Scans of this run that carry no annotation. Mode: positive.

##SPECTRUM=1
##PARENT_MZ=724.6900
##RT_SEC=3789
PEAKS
[364.361,20]
[390.389,8]
[508.654,8]
[538.654,12]
[623.426,7]
[666.819,45]
[667.762,13]
[668.717,10]
[679.557,46]
[681.811,27]
[689.910,16]
[705.926,46]
[706.846,100]
[707.769,27]

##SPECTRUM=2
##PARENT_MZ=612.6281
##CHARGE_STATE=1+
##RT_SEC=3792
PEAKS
[355.055,7]
[356.374,10]
[357.181,10]
[371.161,6]
[408.703,3]
[538.751,3]
[552.781,3]
[555.597,5]
[556.592,8]
[576.825,5]
[578.836,20]
[593.853,7]
[594.831,100]
[595.749,6]

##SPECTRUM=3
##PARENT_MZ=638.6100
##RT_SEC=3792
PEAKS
[281.336,12]
[282.344,14]
[337.410,7]
[338.402,11]
[412.464,8]
[582.384,4]
[602.829,4]
[603.801,5]
[604.858,26]
[608.813,3]
[610.672,2]
[619.841,16]
[620.828,100]
[621.849,9]

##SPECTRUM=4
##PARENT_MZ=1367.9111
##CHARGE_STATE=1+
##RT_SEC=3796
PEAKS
[630.618,32]
[789.827,26]
[792.093,38]
[793.881,37]
[820.720,33]
[821.647,27]
[825.000,30]
[842.264,27]
[971.927,35]
[1054.215,34]
[1107.473,33]
[1196.325,28]
[1336.697,30]
[1350.165,100]

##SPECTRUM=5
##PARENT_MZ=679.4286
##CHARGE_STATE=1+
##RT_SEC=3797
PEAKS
[184.074,4]
[252.267,4]
[264.268,20]
[265.253,8]
[282.279,24]
[292.299,5]
[300.290,19]
[310.311,4]
[328.320,5]
[455.179,13]
[511.243,100]
[567.302,3]
[660.671,5]
[661.626,6]

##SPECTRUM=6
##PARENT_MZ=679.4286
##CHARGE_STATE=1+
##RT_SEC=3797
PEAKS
[511.453,3]
[567.426,33]
[568.034,2]
[623.476,100]
[624.206,5]
[660.903,7]
[661.873,6]

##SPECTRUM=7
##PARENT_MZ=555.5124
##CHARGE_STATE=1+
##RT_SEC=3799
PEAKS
[173.148,28]
[201.178,100]
[202.080,9]
[203.209,4]
[219.224,6]
[415.435,3]
[457.473,6]
[471.752,4]
[499.513,28]
[500.549,5]
[520.789,9]
[536.688,9]
[537.722,22]
[538.784,17]

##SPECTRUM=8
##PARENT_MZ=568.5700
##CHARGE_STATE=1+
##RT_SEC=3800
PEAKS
[267.268,91]
[268.271,100]
[269.274,11]
[284.295,5]
[296.295,6]
[296.329,7]
[298.311,4]
[300.326,9]
[301.329,5]
[326.305,4]
[522.560,3]
[532.543,12]
[534.561,68]
[549.578,3]

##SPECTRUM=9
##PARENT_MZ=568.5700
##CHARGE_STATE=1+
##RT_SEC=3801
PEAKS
[269.335,4]
[514.822,1]
[532.727,100]
[533.400,6]
[534.736,26]
[549.798,3]
[550.756,19]
[551.691,2]

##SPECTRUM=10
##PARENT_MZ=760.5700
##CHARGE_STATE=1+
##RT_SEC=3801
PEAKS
[184.131,100]
[184.933,3]
[364.405,47]
[365.415,55]
[366.391,27]
[391.665,2]
[392.444,22]
[393.454,28]
[394.451,14]
[397.479,16]
[504.723,2]
[619.853,6]
[741.856,9]
[742.854,35]

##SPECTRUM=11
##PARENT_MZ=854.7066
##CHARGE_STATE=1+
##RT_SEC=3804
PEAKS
[104.107,1]
[109.101,1]
[125.000,8]
[138.127,2]
[146.981,2]
[153.068,1]
[181.910,1]
[184.073,100]
[185.077,11]
[515.765,1]
[516.738,1]
[670.609,3]
[671.614,24]
[795.615,2]

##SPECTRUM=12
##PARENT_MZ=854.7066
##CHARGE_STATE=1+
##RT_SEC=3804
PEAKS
[184.143,15]
[614.798,4]
[669.943,5]
[671.996,3]
[713.931,25]
[741.962,4]
[742.984,8]
[767.811,3]
[795.015,15]
[795.892,100]
[796.944,6]
[836.168,4]
[837.058,23]
[837.830,4]

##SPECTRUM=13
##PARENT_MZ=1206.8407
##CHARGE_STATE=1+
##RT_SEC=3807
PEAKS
[566.825,23]
[567.855,11]
[622.621,15]
[628.887,18]
[640.832,16]
[817.029,15]
[979.195,13]
[1044.102,73]
[1045.113,100]
[1046.238,12]
[1095.093,14]
[1171.330,20]
[1188.521,53]
[1189.298,75]

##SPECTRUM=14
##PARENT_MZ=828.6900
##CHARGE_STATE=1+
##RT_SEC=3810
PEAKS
[184.121,100]
[185.134,11]
[546.476,2]
[643.781,12]
[686.008,2]
[686.856,2]
[687.781,32]
[688.392,4]
[716.237,2]
[716.999,3]
[769.917,2]
[772.834,2]
[785.859,3]
[810.999,49]

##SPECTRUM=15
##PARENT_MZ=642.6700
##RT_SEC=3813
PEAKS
[264.268,6]
[297.334,4]
[299.318,3]
[300.322,4]
[353.397,5]
[412.414,5]
[413.418,16]
[414.421,10]
[483.496,9]
[484.500,10]
[596.626,4]
[623.654,4]
[624.657,14]
[642.670,100]

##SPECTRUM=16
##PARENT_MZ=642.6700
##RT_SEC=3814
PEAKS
[437.719,11]
[438.765,6]
[469.704,10]
[470.778,6]
[482.742,8]
[483.706,28]
[484.681,14]
[497.728,8]
[581.833,6]
[595.866,8]
[596.866,6]
[607.959,7]
[623.915,97]
[624.877,100]

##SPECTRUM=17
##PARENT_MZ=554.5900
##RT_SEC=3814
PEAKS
[106.908,2]
[111.116,2]
[149.058,2]
[173.096,12]
[201.127,100]
[219.137,9]
[272.293,2]
[296.332,5]
[297.334,3]
[300.325,3]
[312.323,2]
[506.569,4]
[536.569,11]
[554.585,47]

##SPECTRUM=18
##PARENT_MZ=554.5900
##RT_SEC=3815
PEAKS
[145.179,6]
[155.134,2]
[173.175,34]
[201.225,100]
[203.204,3]
[219.222,9]
[479.735,6]
[498.705,4]
[499.597,4]
[501.762,5]
[519.746,18]
[535.782,24]
[536.754,35]
[537.709,55]

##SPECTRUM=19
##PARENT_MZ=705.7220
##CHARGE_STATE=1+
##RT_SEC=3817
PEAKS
[184.122,29]
[365.400,7]
[366.342,7]
[564.828,15]
[579.621,11]
[645.839,8]
[647.879,14]
[648.990,7]
[649.660,30]
[669.853,10]
[673.953,16]
[686.972,42]
[687.881,100]
[688.876,16]

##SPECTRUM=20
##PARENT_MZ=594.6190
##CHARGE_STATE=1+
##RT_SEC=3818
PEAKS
[239.347,14]
[267.406,75]
[268.361,19]
[295.441,100]
[296.443,29]
[300.441,8]
[323.491,66]
[324.480,20]
[328.518,8]
[576.862,22]
[577.845,18]

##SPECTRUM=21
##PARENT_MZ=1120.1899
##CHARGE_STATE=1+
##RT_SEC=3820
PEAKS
[145.934,5]
[259.169,6]
[264.269,24]
[375.874,5]
[468.926,5]
[484.772,5]
[496.544,67]
[512.918,5]
[624.663,100]
[853.304,5]
[925.471,5]
[962.898,6]
[987.955,5]
[1035.237,5]

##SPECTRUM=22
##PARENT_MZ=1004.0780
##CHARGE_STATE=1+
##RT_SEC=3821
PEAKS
[309.364,4]
[311.378,6]
[443.513,4]
[471.226,4]
[496.716,77]
[508.691,100]
[522.712,5]
[665.792,5]
[722.139,4]
[928.022,4]
[944.416,4]
[986.034,27]
[987.323,5]
[994.683,5]

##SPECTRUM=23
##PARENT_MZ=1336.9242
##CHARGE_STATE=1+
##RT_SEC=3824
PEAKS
[670.920,43]
[697.775,40]
[734.847,91]
[840.789,58]
[842.061,100]
[895.846,43]
[1046.077,41]
[1048.209,64]
[1071.235,43]
[1166.703,55]
[1205.255,44]
[1243.332,44]
[1318.603,78]
[1319.578,59]

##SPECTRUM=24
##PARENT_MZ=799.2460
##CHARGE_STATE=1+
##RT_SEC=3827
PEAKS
[184.119,100]
[185.134,7]
[420.272,3]
[560.650,8]
[658.871,55]
[659.840,32]
[687.737,4]
[740.047,5]
[740.998,5]
[742.953,5]
[764.196,5]
[780.520,3]
[781.968,47]
[782.868,20]

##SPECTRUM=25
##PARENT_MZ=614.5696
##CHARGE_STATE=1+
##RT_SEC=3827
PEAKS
[118.122,7]
[292.299,3]
[325.370,1]
[353.392,1]
[356.354,2]
[357.356,2]
[385.385,3]
[399.403,2]
[483.535,2]
[496.545,18]
[497.548,100]
[551.594,5]
[558.414,4]
[595.617,1]

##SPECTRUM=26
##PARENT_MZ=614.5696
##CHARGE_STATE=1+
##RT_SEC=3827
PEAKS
[357.435,1]
[358.411,1]
[483.748,2]
[496.747,36]
[497.758,100]
[498.753,4]
[550.884,2]
[551.807,9]
[557.737,1]
[558.671,5]
[579.722,13]
[595.880,11]
[596.822,7]
[597.667,5]

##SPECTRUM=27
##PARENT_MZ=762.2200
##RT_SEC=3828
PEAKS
[184.160,60]
[281.145,75]
[282.136,60]
[283.155,100]
[284.158,37]
[430.251,22]
[431.225,65]
[432.205,38]
[433.213,36]
[504.340,30]
[505.299,99]
[506.270,76]
[507.268,98]
[620.763,81]

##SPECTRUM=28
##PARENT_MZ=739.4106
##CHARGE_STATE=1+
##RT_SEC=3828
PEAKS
[340.194,46]
[366.104,12]
[608.994,13]
[614.841,18]
[615.982,8]
[619.883,13]
[637.882,8]
[641.890,13]
[681.970,9]
[682.913,20]
[683.854,22]
[720.999,48]
[722.070,100]
[722.693,57]

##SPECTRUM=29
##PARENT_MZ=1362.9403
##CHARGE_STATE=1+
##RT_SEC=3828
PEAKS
[778.475,55]
[1000.966,49]
[1073.179,58]
[1079.062,37]
[1108.421,27]
[1142.187,47]
[1184.467,31]
[1189.841,33]
[1198.325,43]
[1317.783,38]
[1328.401,43]
[1329.571,34]
[1345.330,100]
[1347.005,46]

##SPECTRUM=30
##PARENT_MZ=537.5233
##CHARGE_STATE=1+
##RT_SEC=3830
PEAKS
[99.136,10]
[123.156,4]
[127.171,8]
[281.316,82]
[282.196,12]
[297.368,29]
[478.741,4]
[495.704,6]
[501.813,4]
[504.275,16]
[508.763,19]
[509.711,15]
[518.720,46]
[519.949,100]

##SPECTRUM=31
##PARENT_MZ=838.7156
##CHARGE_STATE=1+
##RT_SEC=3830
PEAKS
[146.982,15]
[184.073,5]
[207.998,3]
[615.627,2]
[633.638,2]
[654.614,13]
[655.619,100]
[778.603,3]
[779.611,42]

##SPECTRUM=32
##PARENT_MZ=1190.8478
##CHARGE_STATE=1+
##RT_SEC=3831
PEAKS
[587.812,23]
[595.978,22]
[612.706,25]
[614.686,29]
[685.959,69]
[686.859,78]
[689.080,19]
[704.076,32]
[704.931,36]
[1029.112,100]
[1078.278,32]
[1079.223,69]
[1131.357,19]
[1173.378,94]

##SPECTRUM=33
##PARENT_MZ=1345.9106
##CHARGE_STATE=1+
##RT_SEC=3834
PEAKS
[562.823,53]
[724.907,36]
[743.805,33]
[770.874,50]
[822.605,38]
[878.868,54]
[980.989,38]
[1017.149,51]
[1080.156,56]
[1179.724,54]
[1302.163,31]
[1327.479,72]
[1328.356,100]
[1329.527,43]

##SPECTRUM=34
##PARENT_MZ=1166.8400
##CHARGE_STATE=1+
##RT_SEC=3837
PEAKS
[479.486,18]
[544.635,15]
[556.519,23]
[565.230,29]
[580.483,29]
[583.930,43]
[586.611,16]
[591.674,23]
[714.705,18]
[828.384,21]
[937.138,19]
[1031.123,26]
[1149.381,100]
[1153.606,25]

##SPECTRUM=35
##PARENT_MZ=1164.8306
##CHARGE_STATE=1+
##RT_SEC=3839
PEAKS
[562.800,43]
[585.705,27]
[586.859,33]
[605.524,35]
[677.307,44]
[679.103,57]
[924.986,31]
[972.007,28]
[999.910,26]
[1091.905,49]
[1102.205,34]
[1106.238,26]
[1129.083,30]
[1147.455,100]

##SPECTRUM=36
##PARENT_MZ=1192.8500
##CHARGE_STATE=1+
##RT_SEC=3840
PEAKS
[588.511,11]
[590.726,10]
[631.665,10]
[640.865,17]
[864.670,16]
[987.316,11]
[1081.253,12]
[1133.501,10]
[1149.211,9]
[1161.488,12]
[1174.528,18]
[1175.320,100]
[1176.041,10]
[1176.855,14]

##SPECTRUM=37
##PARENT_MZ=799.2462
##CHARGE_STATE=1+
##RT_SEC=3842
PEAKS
[184.177,81]
[185.130,6]
[615.880,25]
[616.917,13]
[617.779,13]
[634.883,8]
[636.890,9]
[658.937,30]
[739.894,100]
[740.921,26]
[741.956,9]
[755.820,7]
[780.987,39]
[781.902,43]

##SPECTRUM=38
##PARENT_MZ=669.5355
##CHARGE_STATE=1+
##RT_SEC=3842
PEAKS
[264.269,3]
[266.283,1]
[284.295,2]
[311.295,1]
[312.298,2]
[445.287,3]
[501.348,29]
[556.403,1]
[557.411,100]
[612.460,2]
[613.473,13]
[650.634,1]
[651.647,2]
[669.536,2]

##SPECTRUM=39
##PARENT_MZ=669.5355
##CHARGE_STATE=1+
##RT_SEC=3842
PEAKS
[557.652,11]
[612.966,7]
[613.701,100]
[614.719,4]
[650.916,13]
[651.890,11]

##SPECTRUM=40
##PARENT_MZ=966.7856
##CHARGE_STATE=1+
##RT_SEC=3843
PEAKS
[468.865,22]
[469.747,34]
[497.783,33]
[561.805,22]
[596.951,58]
[597.839,39]
[615.792,20]
[811.931,25]
[854.119,41]
[855.037,50]
[907.025,36]
[908.208,22]
[949.184,100]
[950.252,21]

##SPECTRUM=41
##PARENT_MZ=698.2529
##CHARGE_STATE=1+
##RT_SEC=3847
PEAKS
[149.045,63]
[167.055,24]
[209.012,3]
[221.084,100]
[225.043,91]
[227.022,5]
[239.095,69]
[281.051,31]
[295.103,47]
[299.062,56]
[313.114,9]
[355.070,11]
[359.029,4]
[369.122,22]

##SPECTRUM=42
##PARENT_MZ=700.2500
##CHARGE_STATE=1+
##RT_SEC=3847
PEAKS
[149.045,74]
[167.055,29]
[221.084,100]
[222.085,24]
[223.081,31]
[225.043,94]
[226.043,24]
[227.039,34]
[239.095,57]
[241.092,23]
[281.051,24]
[295.103,31]
[299.061,41]
[301.059,22]

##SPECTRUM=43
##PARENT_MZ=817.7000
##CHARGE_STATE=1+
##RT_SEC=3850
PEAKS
[184.179,100]
[185.141,31]
[186.186,8]
[632.797,9]
[799.960,35]
[800.869,2]

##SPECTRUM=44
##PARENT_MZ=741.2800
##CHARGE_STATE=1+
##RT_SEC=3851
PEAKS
[497.562,18]
[610.056,25]
[610.900,15]
[623.823,19]
[624.808,20]
[667.874,15]
[682.042,25]
[683.051,28]
[683.921,38]
[684.896,26]
[685.882,27]
[722.872,71]
[723.976,100]
[725.125,27]

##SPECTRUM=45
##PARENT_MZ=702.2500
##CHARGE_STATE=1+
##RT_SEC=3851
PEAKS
[221.210,31]
[222.212,20]
[223.190,34]
[295.261,24]
[296.273,20]
[297.276,39]
[298.268,16]
[364.415,66]
[370.327,22]
[371.302,50]
[372.316,25]
[373.282,20]
[684.090,55]
[685.213,100]

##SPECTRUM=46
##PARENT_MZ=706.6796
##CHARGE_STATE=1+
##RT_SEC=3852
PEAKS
[97.101,4]
[156.918,3]
[184.073,100]
[185.076,18]
[214.781,3]
[224.894,3]
[265.268,4]
[438.202,3]
[450.012,3]
[497.283,6]
[609.586,3]
[651.485,5]
[686.199,3]

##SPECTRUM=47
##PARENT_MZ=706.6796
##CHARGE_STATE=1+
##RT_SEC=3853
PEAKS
[184.134,48]
[497.583,24]
[631.829,21]
[647.886,35]
[649.014,15]
[649.886,67]
[651.006,22]
[651.750,37]
[659.917,14]
[661.966,20]
[663.936,14]
[688.866,48]
[689.905,100]
[690.895,21]

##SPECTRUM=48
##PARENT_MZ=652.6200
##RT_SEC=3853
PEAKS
[95.883,13]
[106.908,23]
[143.902,16]
[286.274,32]
[300.327,24]
[309.278,100]
[382.364,16]
[412.148,16]
[499.894,17]
[562.551,17]
[601.581,18]
[630.344,19]
[634.701,38]

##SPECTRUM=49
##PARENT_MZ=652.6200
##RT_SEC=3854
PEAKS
[384.939,4]
[496.657,5]
[564.929,4]
[589.875,4]
[594.803,4]
[596.700,4]
[605.891,4]
[607.938,3]
[616.856,8]
[617.760,6]
[634.026,20]
[634.854,100]
[635.774,85]
[636.441,4]

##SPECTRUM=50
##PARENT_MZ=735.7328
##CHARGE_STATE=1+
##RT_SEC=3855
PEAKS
[184.113,32]
[185.089,7]
[548.772,4]
[594.752,14]
[630.839,54]
[648.756,100]
[678.019,7]
[679.259,4]
[687.886,5]
[690.952,4]
[700.951,4]
[716.992,10]
[717.957,24]
[718.912,13]

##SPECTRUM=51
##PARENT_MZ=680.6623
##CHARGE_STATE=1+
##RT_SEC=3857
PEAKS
[95.085,5]
[97.101,4]
[111.116,2]
[252.268,5]
[264.268,40]
[265.252,13]
[282.279,54]
[300.289,59]
[318.300,27]
[363.361,5]
[422.399,3]
[626.624,3]
[644.633,19]
[662.643,100]

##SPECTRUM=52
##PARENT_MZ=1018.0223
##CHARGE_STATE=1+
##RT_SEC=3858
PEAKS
[430.461,4]
[445.699,4]
[496.743,84]
[522.743,100]
[602.914,4]
[604.827,5]
[710.752,4]
[804.002,4]
[931.096,4]
[935.798,6]
[960.106,5]
[982.542,5]
[1000.290,7]
[1018.023,20]

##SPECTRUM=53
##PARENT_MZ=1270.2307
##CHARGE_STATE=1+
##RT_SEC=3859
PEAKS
[542.499,27]
[621.541,35]
[634.596,29]
[651.860,32]
[668.754,27]
[681.756,30]
[709.740,33]
[929.891,24]
[933.287,39]
[1068.122,32]
[1121.043,25]
[1234.422,24]
[1235.252,28]
[1252.408,100]

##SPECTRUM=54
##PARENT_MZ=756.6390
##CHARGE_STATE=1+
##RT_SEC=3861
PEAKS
[364.439,46]
[365.445,21]
[390.431,36]
[392.474,51]
[393.479,23]
[418.487,17]
[615.763,24]
[624.909,48]
[625.940,100]
[669.708,15]
[699.859,12]
[700.847,17]
[738.122,36]
[738.932,91]

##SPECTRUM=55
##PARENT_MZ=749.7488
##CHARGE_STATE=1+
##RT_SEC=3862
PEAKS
[184.147,25]
[185.130,12]
[608.159,9]
[608.898,9]
[687.013,6]
[689.848,8]
[690.827,6]
[691.999,27]
[693.653,19]
[706.764,7]
[714.035,8]
[731.225,15]
[731.970,100]
[732.921,21]

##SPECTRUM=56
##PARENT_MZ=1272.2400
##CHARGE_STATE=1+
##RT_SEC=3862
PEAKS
[457.740,40]
[526.823,42]
[685.721,42]
[687.937,67]
[1008.123,47]
[1064.160,47]
[1110.433,64]
[1134.803,72]
[1187.217,62]
[1198.314,44]
[1212.577,53]
[1214.225,68]
[1254.401,100]
[1261.119,68]

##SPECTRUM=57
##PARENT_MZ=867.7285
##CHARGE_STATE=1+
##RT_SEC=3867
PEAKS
[184.132,76]
[496.709,20]
[497.730,37]
[498.708,7]
[683.962,4]
[726.853,5]
[755.006,4]
[755.937,4]
[806.868,9]
[807.910,100]
[808.860,69]
[809.759,6]
[849.067,5]
[849.996,46]

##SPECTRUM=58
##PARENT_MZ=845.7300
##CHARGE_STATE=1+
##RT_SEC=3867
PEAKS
[184.173,100]
[185.165,21]
[186.238,4]
[607.302,1]
[660.921,3]
[756.140,1]
[772.110,1]
[786.057,1]
[789.915,1]
[827.099,8]
[828.035,18]
[828.902,2]

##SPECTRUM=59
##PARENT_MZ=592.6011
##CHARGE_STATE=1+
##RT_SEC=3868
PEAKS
[95.085,9]
[97.065,8]
[97.101,6]
[109.101,6]
[123.117,6]
[265.252,8]
[293.283,4]
[295.299,8]
[298.309,4]
[312.362,4]
[326.340,4]
[564.607,100]
[574.590,7]
[592.595,52]

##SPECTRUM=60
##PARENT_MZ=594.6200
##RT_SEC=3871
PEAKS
[239.294,10]
[295.369,25]
[296.300,2]
[534.738,3]
[538.798,2]
[552.739,3]
[558.794,2]
[559.807,2]
[564.817,2]
[565.817,7]
[566.847,3]
[575.874,5]
[576.779,100]
[577.744,6]

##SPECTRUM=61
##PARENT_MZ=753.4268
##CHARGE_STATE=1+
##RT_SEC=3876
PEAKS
[340.089,18]
[379.433,100]
[380.311,3]
[697.827,8]
[734.571,4]
[735.673,14]
[736.524,34]

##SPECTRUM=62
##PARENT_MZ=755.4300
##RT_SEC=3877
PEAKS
[340.130,16]
[341.132,7]
[342.122,17]
[364.440,14]
[379.452,100]
[392.321,7]
[695.615,22]
[696.712,18]
[697.989,12]
[698.726,69]
[699.792,24]
[736.877,41]
[737.826,66]
[738.602,65]

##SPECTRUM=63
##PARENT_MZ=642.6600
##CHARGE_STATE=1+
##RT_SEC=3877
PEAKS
[338.378,11]
[339.382,20]
[353.397,13]
[384.384,24]
[385.387,54]
[386.390,29]
[394.441,15]
[395.444,36]
[396.447,22]
[440.446,34]
[441.450,100]
[442.452,74]
[455.465,9]
[642.663,28]

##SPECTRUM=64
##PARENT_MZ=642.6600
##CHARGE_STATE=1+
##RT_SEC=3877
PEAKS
[409.659,6]
[410.657,6]
[413.681,5]
[440.660,40]
[441.666,100]
[443.264,4]
[454.653,4]
[455.678,7]
[456.675,4]
[607.000,4]
[607.943,7]
[608.919,8]
[623.925,72]
[624.913,66]

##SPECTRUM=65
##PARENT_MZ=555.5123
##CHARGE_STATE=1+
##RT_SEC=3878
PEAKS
[173.149,23]
[201.182,100]
[202.077,6]
[203.218,4]
[217.244,5]
[219.217,10]
[243.228,6]
[261.271,6]
[491.754,3]
[497.570,3]
[499.589,5]
[536.758,30]
[537.706,42]
[538.651,12]

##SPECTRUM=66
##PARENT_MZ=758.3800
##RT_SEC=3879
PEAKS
[184.073,100]
[299.062,2]
[339.290,1]
[359.028,1]
[364.260,2]
[367.320,6]
[395.351,13]
[641.664,1]
[758.383,23]

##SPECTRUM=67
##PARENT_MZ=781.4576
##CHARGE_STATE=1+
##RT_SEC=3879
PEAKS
[106.904,2]
[120.967,2]
[146.982,78]
[147.985,3]
[164.007,5]
[292.300,4]
[634.646,11]
[635.654,5]
[648.702,3]
[656.630,100]
[657.634,57]
[706.740,2]
[725.552,3]
[738.545,2]

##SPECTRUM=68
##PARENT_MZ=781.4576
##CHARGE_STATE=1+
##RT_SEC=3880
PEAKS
[390.425,6]
[391.399,5]
[656.856,100]
[657.826,54]
[658.714,2]
[721.544,10]
[722.731,4]
[723.877,2]
[724.852,3]
[725.812,4]
[737.828,6]
[738.819,3]
[762.958,8]
[763.905,9]

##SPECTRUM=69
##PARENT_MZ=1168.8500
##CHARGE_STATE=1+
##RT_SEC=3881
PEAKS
[566.517,32]
[567.695,14]
[581.601,13]
[582.652,39]
[583.567,14]
[584.797,23]
[593.669,13]
[608.608,18]
[702.804,15]
[1057.227,19]
[1109.263,31]
[1150.565,23]
[1151.353,100]
[1152.359,26]

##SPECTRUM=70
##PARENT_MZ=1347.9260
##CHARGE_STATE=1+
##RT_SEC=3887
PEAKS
[743.691,33]
[745.688,81]
[756.956,48]
[769.779,37]
[804.970,35]
[828.035,43]
[830.107,41]
[853.598,43]
[854.882,39]
[856.608,43]
[996.046,32]
[1228.518,62]
[1329.485,69]
[1330.383,100]

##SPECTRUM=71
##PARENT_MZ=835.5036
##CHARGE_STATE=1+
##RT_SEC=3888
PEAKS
[146.981,8]
[184.073,19]
[185.078,4]
[252.268,10]
[264.268,100]
[265.271,34]
[282.278,11]
[292.300,41]
[293.302,16]
[652.598,55]
[657.674,6]
[748.491,9]
[776.592,24]
[779.646,6]

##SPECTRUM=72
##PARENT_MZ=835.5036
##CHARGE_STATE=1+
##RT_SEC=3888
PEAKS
[654.880,77]
[655.882,61]
[656.862,13]
[657.961,9]
[672.959,24]
[673.908,25]
[733.966,9]
[748.787,10]
[775.872,9]
[776.852,100]
[777.948,6]
[779.892,26]
[817.063,14]
[818.000,19]

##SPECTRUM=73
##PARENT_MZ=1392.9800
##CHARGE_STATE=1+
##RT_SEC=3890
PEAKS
[799.646,84]
[800.781,46]
[817.766,62]
[818.713,49]
[826.839,62]
[843.827,45]
[845.763,58]
[846.751,35]
[853.942,37]
[871.865,73]
[872.818,100]
[999.192,23]
[1225.426,26]
[1322.864,28]

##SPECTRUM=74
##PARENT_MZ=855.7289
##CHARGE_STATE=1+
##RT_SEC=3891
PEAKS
[184.159,87]
[630.784,4]
[700.973,4]
[714.006,9]
[714.881,100]
[715.805,2]
[741.981,5]
[742.902,36]
[743.849,16]
[796.043,7]
[796.856,37]
[837.129,7]
[838.021,49]
[838.926,3]

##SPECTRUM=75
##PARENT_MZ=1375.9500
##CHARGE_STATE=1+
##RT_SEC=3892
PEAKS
[729.864,14]
[745.599,15]
[755.913,15]
[976.189,15]
[1011.253,21]
[1264.606,16]
[1288.290,22]
[1316.376,26]
[1322.243,20]
[1331.403,16]
[1340.359,28]
[1342.178,100]
[1358.583,67]
[1371.765,17]

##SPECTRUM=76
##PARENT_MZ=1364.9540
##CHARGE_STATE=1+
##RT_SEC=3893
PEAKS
[374.247,31]
[448.399,37]
[532.737,44]
[540.605,30]
[572.113,28]
[708.634,42]
[865.123,27]
[961.836,65]
[1024.096,31]
[1108.031,100]
[1158.034,64]
[1238.116,77]
[1333.094,35]
[1351.180,64]

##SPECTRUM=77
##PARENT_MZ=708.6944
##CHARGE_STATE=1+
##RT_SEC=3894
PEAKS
[352.393,3]
[401.222,4]
[415.241,3]
[429.256,7]
[443.271,9]
[457.286,7]
[471.302,10]
[485.317,13]
[499.332,8]
[513.348,8]
[527.363,5]
[541.379,31]
[597.443,100]
[653.504,27]

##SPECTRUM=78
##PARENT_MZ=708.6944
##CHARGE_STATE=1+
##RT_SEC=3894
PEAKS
[541.539,1]
[555.655,1]
[597.616,8]
[611.733,1]
[625.737,1]
[639.596,2]
[652.036,4]
[653.670,100]
[654.473,5]
[664.731,2]
[673.886,1]
[690.898,8]
[691.851,10]
[692.879,3]

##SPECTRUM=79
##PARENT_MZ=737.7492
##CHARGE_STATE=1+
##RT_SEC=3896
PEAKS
[481.659,25]
[547.678,8]
[551.754,12]
[650.974,7]
[674.715,7]
[677.934,12]
[680.095,10]
[681.709,79]
[692.841,7]
[702.761,46]
[705.985,8]
[719.119,12]
[719.921,100]
[720.953,24]

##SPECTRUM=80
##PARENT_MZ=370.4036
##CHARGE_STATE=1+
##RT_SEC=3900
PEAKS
[133.074,4]
[195.169,15]
[216.959,40]
[243.198,6]
[255.308,6]
[269.096,4]
[284.321,4]
[295.335,10]
[302.774,4]
[311.203,8]
[315.338,11]
[316.874,5]
[329.232,47]
[353.307,100]

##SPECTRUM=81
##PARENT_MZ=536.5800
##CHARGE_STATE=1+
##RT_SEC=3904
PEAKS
[281.141,13]
[503.323,26]
[517.745,12]
[519.064,100]
[519.926,8]

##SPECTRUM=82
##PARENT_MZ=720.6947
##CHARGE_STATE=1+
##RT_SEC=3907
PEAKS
[184.098,36]
[451.403,13]
[577.647,10]
[579.611,21]
[601.786,12]
[633.812,16]
[644.892,23]
[662.863,50]
[684.997,11]
[685.898,20]
[701.911,31]
[702.946,100]
[703.902,42]
[705.881,9]

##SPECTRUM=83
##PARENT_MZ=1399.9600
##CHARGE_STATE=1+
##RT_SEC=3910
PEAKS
[548.781,18]
[549.726,14]
[550.767,16]
[577.925,29]
[578.761,23]
[821.807,15]
[822.731,33]
[823.710,51]
[824.767,40]
[825.931,18]
[850.750,52]
[851.748,100]
[852.785,87]
[853.635,42]

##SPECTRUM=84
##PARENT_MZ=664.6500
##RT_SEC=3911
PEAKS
[338.380,2]
[551.479,5]
[552.579,13]
[604.852,4]
[606.832,4]
[607.728,15]
[608.630,100]
[609.606,2]
[618.911,2]
[628.948,3]
[629.794,12]
[645.922,14]
[646.898,83]
[647.820,16]

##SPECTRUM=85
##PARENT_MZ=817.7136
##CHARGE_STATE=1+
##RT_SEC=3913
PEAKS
[184.195,100]
[185.203,12]
[185.979,1]
[633.849,17]
[677.896,3]
[762.941,1]
[800.019,2]
[800.992,20]
[802.005,1]

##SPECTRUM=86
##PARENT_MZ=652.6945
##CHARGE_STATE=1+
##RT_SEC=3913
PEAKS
[606.859,8]
[616.901,8]
[633.891,26]
[634.908,100]
[635.868,10]

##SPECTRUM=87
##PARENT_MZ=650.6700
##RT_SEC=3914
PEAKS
[614.832,3]
[619.868,2]
[620.940,3]
[631.884,9]
[632.863,100]
[633.868,3]

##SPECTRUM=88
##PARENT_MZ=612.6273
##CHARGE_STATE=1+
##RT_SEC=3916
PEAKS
[191.240,25]
[355.104,35]
[356.233,30]
[357.215,73]
[412.477,13]
[524.856,10]
[547.863,16]
[559.785,11]
[566.696,10]
[577.779,15]
[579.161,10]
[593.812,35]
[594.808,100]
[595.664,13]

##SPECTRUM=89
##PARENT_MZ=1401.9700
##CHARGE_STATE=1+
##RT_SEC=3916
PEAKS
[548.650,53]
[550.582,51]
[572.664,54]
[576.697,64]
[577.959,48]
[809.724,84]
[815.123,76]
[823.845,45]
[842.106,42]
[1027.180,35]
[1121.294,45]
[1169.469,52]
[1349.796,48]
[1384.453,100]

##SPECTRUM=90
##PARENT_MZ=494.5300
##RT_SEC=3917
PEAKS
[450.772,71]
[476.754,100]

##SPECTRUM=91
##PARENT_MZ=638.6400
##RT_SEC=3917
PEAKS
[354.667,3]
[356.696,6]
[367.747,2]
[424.683,3]
[576.839,8]
[578.783,9]
[582.834,3]
[590.753,3]
[592.963,4]
[602.929,5]
[610.945,2]
[619.914,11]
[620.878,100]
[621.772,8]

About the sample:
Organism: Homo sapiens
Mass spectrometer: LTQ Orbitrap Velos
Study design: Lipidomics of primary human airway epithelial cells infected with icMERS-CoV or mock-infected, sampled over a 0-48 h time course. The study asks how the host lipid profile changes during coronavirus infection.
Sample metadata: method: lipidomics LC-MS/MS positive mode, HSS T3 column, LTQ Orbitrap Velos; treatment: icMERS-CoV infection; material: primary human airway epithelial cells; time: 0 h
Title: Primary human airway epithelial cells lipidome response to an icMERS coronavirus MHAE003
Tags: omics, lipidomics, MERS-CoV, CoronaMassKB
